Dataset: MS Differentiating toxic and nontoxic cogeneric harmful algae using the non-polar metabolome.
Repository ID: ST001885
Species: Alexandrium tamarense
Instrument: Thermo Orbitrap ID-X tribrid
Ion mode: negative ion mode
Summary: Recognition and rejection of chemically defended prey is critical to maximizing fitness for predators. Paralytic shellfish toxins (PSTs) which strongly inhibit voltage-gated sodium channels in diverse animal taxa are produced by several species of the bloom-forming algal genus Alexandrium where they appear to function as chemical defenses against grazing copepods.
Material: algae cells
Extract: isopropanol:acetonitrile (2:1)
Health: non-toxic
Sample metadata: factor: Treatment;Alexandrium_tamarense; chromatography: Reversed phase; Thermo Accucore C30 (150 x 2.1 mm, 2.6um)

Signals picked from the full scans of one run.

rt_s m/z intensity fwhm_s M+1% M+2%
358 977.490 4.7e5 6 71 21
358 899.474 8.5e4 4 66 50
359 1065.543 1.5e5 6 95 35
359 1023.480 1.4e5 5 70 34
359 1109.773 8.9e4 4 81 -
360 192.989 1.3e5 22 - -
360 209.004 8.4e4 27 - -
360 565.047 7.6e4 43 - -
360 1145.731 2.4e5 4 65 34
360 1252.777 1.2e5 5 73 -
361 259.002 1.5e5 23 - -
361 809.609 7.8e4 7 69 -
361 997.581 2.3e5 2 30 -
361 212.911 1.2e5 21 - -
361 218.989 8.9e4 9 - -
361 351.008 8.7e4 9 - -
361 597.017 8.2e4 52 - -
362 998.577 9.6e4 6 - -
362 451.002 9.5e4 24 - -
362 449.023 7.8e4 24 - -
362 1063.564 3.0e5 5 76 28
362 370.994 8.3e4 33 - -
363 1109.554 9.5e4 5 79 48
363 999.561 1.0e5 6 - -
364 291.008 1.5e5 20 - -
365 369.035 8.1e4 42 - -
365 305.023 7.8e4 12 - -
365 719.594 1.2e5 4 57 -
366 483.009 8.7e4 16 - -
367 681.512 1.7e5 6 67 -
367 749.499 1.1e5 6 - -
367 665.041 7.6e4 21 - -
368 1170.088 3.8e5 4 70 28
368 566.551 3.5e5 4 44 -
368 762.548 2.4e5 4 56 -
368 744.557 2.3e5 4 54 -
368 712.551 2.0e5 4 36 -
368 706.541 1.8e5 4 61 -
368 808.570 1.7e5 3 36 -
368 387.026 1.2e5 17 - -
368 637.557 1.2e5 4 - -
368 860.735 1.1e5 3 - -
368 827.565 1.0e5 8 - -
368 826.561 1.0e5 6 - -
368 709.574 9.7e4 4 - -
368 566.541 9.3e4 4 - -
368 433.012 9.1e4 18 - -
368 1003.485 8.6e4 4 - -
368 638.553 4.6e5 4 35 48
368 752.531 3.1e5 5 51 -
368 1142.098 1.8e5 3 78 32
368 730.541 1.7e5 3 36 -
368 712.482 1.4e5 4 43 -
368 794.554 1.2e5 4 - -
368 776.564 1.2e5 4 37 -
368 173.436 1.1e5 3 - -
368 667.563 9.7e4 4 - -
368 751.535 8.7e4 6 - -
368 1564.139 8.5e4 5 - -
368 790.579 8.5e4 4 - -
368 625.048 7.6e4 13 - -
370 724.540 4.5e5 5 42 -
370 677.545 2.3e5 8 39 -
370 1241.795 1.2e5 2 - -
370 997.580 9.8e4 3 - -
370 1018.512 9.0e4 6 69 -
370 383.014 8.7e4 3 - -
370 1533.123 1.4e5 3 83 52
370 1606.131 9.4e4 3 - -
371 1431.880 1.3e5 5 - -
371 1331.848 1.2e5 7 84 -
371 1143.572 1.2e5 6 - -
371 1266.675 1.1e5 6 - -
371 599.528 9.4e4 6 - -
371 1069.531 7.8e4 5 - -
371 723.535 3.4e5 7 - -
371 1147.546 3.0e5 6 68 -
371 1576.132 2.9e5 4 113 49
371 1121.698 1.2e5 3 55 -
371 1161.562 1.2e5 6 96 -
371 1111.565 1.0e5 5 80 -
371 1962.150 8.9e4 3 119 98
371 1045.700 8.9e4 5 - -
371 1112.499 8.7e4 4 - -
371 1225.575 8.4e4 5 86 -
372 1001.543 4.3e5 5 67 37
372 696.578 1.7e5 4 45 -
372 997.583 1.5e5 4 53 -
372 1123.554 1.4e5 6 78 -
372 1953.151 1.1e5 4 82 72
372 697.879 1.1e5 4 102 -
372 1207.584 1.0e5 6 - -
372 810.556 9.7e4 4 64 -
372 1064.566 7.6e4 6 - -
372 1418.748 2.5e5 5 88 47
372 173.435 1.7e5 7 - -
372 1175.578 1.1e5 3 67 -
372 1432.882 1.0e5 6 40 -
372 775.515 1.0e5 4 - -
372 1215.534 7.8e4 6 119 -
373 1028.561 2.0e5 5 84 32
373 1259.749 1.1e5 4 103 54
373 1144.575 1.1e5 4 - -
373 1066.578 1.1e5 4 - -
373 1108.588 9.9e4 5 100 -
373 351.008 8.8e4 8 - -
373 1017.580 9.2e4 6 - -
373 1149.551 8.6e4 6 - -
373 465.018 8.1e4 7 - -
373 481.013 7.9e4 8 - -
374 1097.731 3.0e5 4 82 30
374 927.550 1.9e5 5 90 -
374 933.683 1.3e5 7 68 -
374 1265.672 1.2e5 6 - -
374 1848.082 1.1e5 2 134 -
374 419.032 1.1e5 29 - -
374 244.986 8.7e4 29 - -
375 935.519 4.3e5 5 71 24
375 1302.793 8.0e4 5 70 -
375 326.988 7.8e4 29 - -
375 1321.329 2.0e5 4 130 -
375 949.495 1.8e5 3 64 -
375 715.533 9.4e4 2 - -
376 1047.682 3.3e5 6 64 21
376 1323.753 9.0e4 5 - -
377 996.676 2.0e5 3 60 -
377 883.514 1.7e5 6 - -
377 1322.750 1.4e5 6 - -
377 1824.001 7.9e4 2 134 -
378 1119.491 1.1e5 7 - -
378 1137.481 1.1e5 6 76 -
378 615.044 9.1e4 33 - -
378 1025.468 7.7e4 6 - -
378 1903.983 1.5e5 4 - -
378 1125.466 8.2e4 6 - -
378 1201.494 8.0e4 6 85 93
378 994.459 7.7e4 3 - -
379 1007.481 2.4e5 4 51 -
379 1117.464 1.8e5 5 101 62
379 1087.416 1.4e5 4 66 43
379 981.457 1.1e5 5 - -
379 1074.473 1.1e5 6 105 58
379 200.859 9.2e4 17 - -
379 1031.481 8.1e4 4 72 -
380 1945.978 3.9e5 4 161 -
380 1013.575 2.9e5 4 - -
380 1656.030 1.5e5 4 144 103
380 1060.477 1.2e5 8 - -
380 1070.493 9.5e4 6 - -
380 1071.473 2.7e5 7 81 47
380 1904.987 2.5e5 5 107 88
380 1241.592 9.8e4 5 71 70
380 1087.484 8.9e4 6 - -
381 757.543 2.2e5 5 42 -
381 1123.466 2.0e5 7 94 -
381 1099.473 1.9e5 6 82 -
381 173.436 1.3e5 7 - -
381 1084.507 1.2e5 7 - -
381 982.459 1.2e5 4 - -
381 1235.669 1.1e5 6 66 -
381 695.032 8.4e4 13 - -
381 1123.714 3.8e5 4 83 31
381 995.576 3.1e5 4 88 -
381 1381.863 2.4e5 4 76 37
381 825.531 1.2e5 4 55 -
381 827.514 8.8e4 7 - -
381 1120.494 8.7e4 7 68 -
381 1183.503 8.2e4 6 - -
381 828.517 8.1e4 6 - -
382 1481.895 2.5e5 4 90 61
382 1974.935 1.5e5 2 148 -
383 1954.064 3.0e5 3 133 -
383 931.501 2.9e5 4 55 37
383 1147.417 1.4e5 4 66 -
383 413.005 8.1e4 22 - -
383 1215.734 1.3e5 4 79 -
384 1101.426 3.9e5 3 62 25
384 1145.418 8.1e4 3 102 -
385 1099.427 2.7e5 4 79 -
385 1348.766 2.4e5 5 85 36
385 1071.715 2.0e5 4 64 -
385 1998.013 1.3e5 3 157 -
385 1370.747 1.1e5 4 73 -
385 1147.546 8.8e4 3 108 -
385 1001.543 3.4e5 4 87 28
385 1028.561 1.5e5 4 80 -
385 1004.543 1.5e5 4 - -
385 312.992 7.6e4 27 - -
386 1316.808 3.3e5 4 71 39
386 1141.685 1.2e5 4 64 -
386 833.652 1.0e5 5 53 -
386 1413.901 1.0e5 4 81 -
386 771.489 8.2e4 2 - -
387 724.503 2.1e5 4 - -
387 1361.962 1.3e5 3 111 60
387 401.005 7.9e4 7 - -
387 1210.005 4.3e5 3 78 30
387 1025.586 2.9e5 6 73 30
387 1475.866 1.3e5 4 92 -
387 1081.804 1.3e5 4 - -
387 1237.007 1.2e5 2 - -
387 1209.008 1.2e5 2 - -
387 1117.805 9.2e4 6 89 -
387 1375.835 9.0e4 4 98 -
387 485.005 8.7e4 41 - -
387 593.082 8.3e4 11 - -
387 609.037 8.1e4 4 - -
388 719.532 3.4e5 4 43 -
388 613.505 1.1e5 3 - -
388 1021.591 1.1e5 3 - -
388 283.001 8.0e4 11 - -
388 1520.104 2.3e5 3 96 63
388 1169.919 1.8e5 4 80 45
388 969.524 1.8e5 5 71 -
388 1143.701 9.8e4 3 - -
388 984.542 8.7e4 4 - -
388 445.012 8.7e4 12 - -
389 1004.525 4.4e5 5 81 40
389 1236.021 2.9e5 3 79 36
389 1001.506 2.5e5 4 68 45
389 719.583 2.2e5 4 64 -
389 1028.606 2.2e5 3 67 -
389 1115.703 1.6e5 3 53 -
389 975.682 1.3e5 4 77 -
389 710.594 1.3e5 4 - -
389 1242.793 1.2e5 3 100 -
389 467.448 9.8e4 4 - -
389 983.540 8.5e4 8 - -
390 293.176 4.2e5 10 18 -
390 751.515 4.2e5 3 50 -
390 345.104 2.7e5 14 - -
390 248.961 2.3e5 6 - -
390 543.504 2.3e5 3 36 -
390 639.520 2.1e5 4 - -
390 755.539 1.9e5 3 - -
390 1262.036 1.8e5 3 76 -
390 341.004 1.7e5 27 - -
390 174.956 1.7e5 8 - -
390 667.508 1.6e5 3 - -
390 743.677 1.5e5 3 - -
390 668.512 1.2e5 2 - -
390 750.518 1.2e5 4 - -
390 405.071 1.2e5 7 - -
390 977.640 1.2e5 4 - -
390 830.621 1.1e5 3 - -
390 159.975 1.1e5 10 - -
390 581.022 1.0e5 11 63 -
390 579.027 1.0e5 21 - -
390 831.624 9.9e4 3 - -
390 180.973 9.8e4 4 - -
390 1125.655 9.2e4 2 102 -
390 944.614 8.5e4 3 - -
390 453.432 7.9e4 2 - -
390 495.479 7.8e4 16 - -
390 300.098 7.6e4 18 - -
390 809.575 4.3e5 4 60 20
390 765.568 3.1e5 3 60 -
390 621.518 2.4e5 3 27 -
390 1062.065 2.0e5 3 63 -
390 358.994 1.4e5 17 - -
390 723.578 1.1e5 4 - -
390 808.578 9.9e4 4 - -
390 351.008 9.6e4 7 - -
390 479.091 9.4e4 13 - -
390 209.004 9.4e4 9 - -
390 305.023 8.4e4 8 - -
390 368.999 8.2e4 18 - -
391 775.646 2.1e5 4 56 -
391 323.013 1.6e5 18 - -
391 387.026 1.4e5 15 - -
391 1073.731 1.2e5 3 - -
391 609.557 9.9e4 9 - -
391 433.048 9.7e4 7 - -
391 257.052 8.3e4 9 - -
391 262.995 8.1e4 6 - -
391 877.608 3.9e5 4 49 18
391 1331.847 1.7e5 4 98 -
391 355.019 1.5e5 24 - -
391 715.573 1.4e5 5 55 -
391 1152.716 1.2e5 4 113 -
391 596.562 1.1e5 3 - -
392 623.573 3.4e5 3 43 -
392 419.032 1.3e5 13 - -
392 226.995 1.2e5 12 - -
392 241.011 1.1e5 15 - -
392 531.027 1.0e5 14 - -
392 955.545 7.9e4 4 - -
392 961.638 2.4e5 4 66 -
392 1006.713 1.4e5 4 91 -
392 907.602 1.3e5 4 63 -
392 675.666 9.0e4 5 - -
393 1031.788 8.5e4 4 62 -
393 925.693 2.9e5 4 67 -
393 720.535 1.1e5 2 - -
394 1125.729 3.9e5 4 71 28
394 1358.747 1.7e5 5 85 41
394 1268.809 1.7e5 4 82 29
394 876.380 1.5e5 3 - -
394 1020.608 9.5e4 4 58 -
395 1233.706 9.9e4 3 71 -
395 1165.718 4.5e5 4 71 27
395 1049.697 1.8e5 4 56 -
395 1131.820 1.4e5 4 57 -
395 1075.745 1.0e5 3 69 -
396 943.464 2.3e5 4 45 37
396 194.989 8.2e4 20 - -
396 1237.767 8.0e4 4 - -
396 333.018 7.8e4 14 - -
396 737.594 1.0e5 8 - -
397 1071.715 4.4e5 4 73 -
397 1324.766 1.2e5 4 77 -
397 218.989 9.2e4 32 - -
397 399.009 7.7e4 3 - -
397 1061.451 3.8e5 3 68 -
397 930.705 2.2e5 3 49 -
397 1025.587 2.0e5 4 89 40
397 1025.697 1.6e5 3 60 -
397 159.975 1.6e5 4 - -
397 955.581 1.3e5 4 92 -
397 1240.919 1.1e5 3 106 40
397 1021.592 9.5e4 4 96 -
397 452.998 8.6e4 30 - -
398 1063.449 4.2e5 3 81 23
398 1175.745 3.3e5 3 77 39
398 969.524 2.5e5 4 73 -
398 1023.715 2.4e5 3 57 -
398 1061.624 1.7e5 3 66 -
398 1053.618 1.6e5 3 83 -
398 988.493 1.4e5 3 41 55
398 1052.491 9.2e4 2 - -
398 1437.887 2.6e5 3 89 -
398 1169.919 2.3e5 3 73 -
398 1451.902 2.2e5 2 65 -
398 1295.913 1.4e5 2 - -
398 168.836 1.2e5 3 - -
398 170.833 1.2e5 4 - -
398 231.932 1.1e5 10 - -
398 1483.943 1.0e5 3 76 -
398 1155.737 1.0e5 2 70 -
398 1294.910 9.4e4 3 - -
398 713.557 8.8e4 3 - -
398 659.034 7.9e4 49 - -
399 825.662 1.9e5 6 65 -
399 1011.608 1.7e5 3 85 -
400 674.886 4.6e5 3 74 -
400 1100.750 2.5e5 4 - -
400 1281.832 1.1e5 3 69 -
400 1271.818 7.7e4 3 - -
400 197.808 2.8e5 3 - -
400 1232.842 1.0e5 2 - -
400 1672.136 9.8e4 3 101 -
401 173.435 1.2e5 14 - -
401 1079.714 3.8e5 3 - -
401 199.805 1.3e5 3 - -
401 1211.689 1.0e5 4 98 -
402 983.539 2.4e5 3 - -
402 799.646 1.9e5 3 51 -
402 1049.731 1.8e5 4 76 -
402 195.811 1.7e5 4 - -
402 953.529 1.6e5 3 80 -
402 1476.829 1.2e5 2 59 -
402 1052.742 1.1e5 2 - -
402 481.013 1.1e5 10 - -
402 619.019 1.1e5 4 - -
402 1029.537 9.6e4 5 94 -
402 844.595 8.0e4 7 - -
402 975.682 2.8e5 3 67 19
402 1335.878 1.5e5 5 - -
402 973.735 1.2e5 4 60 -
402 950.723 8.2e4 3 - -
403 1987.434 3.0e5 3 132 83
403 1320.845 9.0e4 3 - -
403 1182.826 3.1e5 3 70 24
404 946.692 4.1e5 4 61 32
404 1219.810 7.6e4 3 74 -
405 705.576 3.3e5 3 52 -
405 897.685 1.0e5 3 36 -
405 1936.432 9.3e4 3 175 98
405 415.021 8.8e4 42 - -
405 1045.804 2.4e5 4 73 -
405 896.689 9.0e4 2 - -
406 1003.713 3.2e5 3 47 13
406 856.689 1.9e5 4 61 -
406 903.636 1.7e5 3 63 -
406 1048.533 1.1e5 3 - -
406 801.662 1.0e5 4 - -
406 1409.894 3.4e5 4 80 44
406 1045.532 2.6e5 4 81 -
406 720.371 1.6e5 3 - -
406 1245.826 1.5e5 3 86 39
406 1092.695 1.0e5 5 67 -
406 1987.469 8.0e4 3 - -
407 1143.734 2.3e5 3 68 33
407 1145.795 1.3e5 3 62 -
407 401.005 7.7e4 4 - -
407 1543.386 4.1e5 3 132 -
407 1101.758 2.9e5 6 70 32
407 1227.810 1.9e5 3 79 33
407 1359.879 1.3e5 4 107 -
408 1059.820 3.2e5 4 71 24
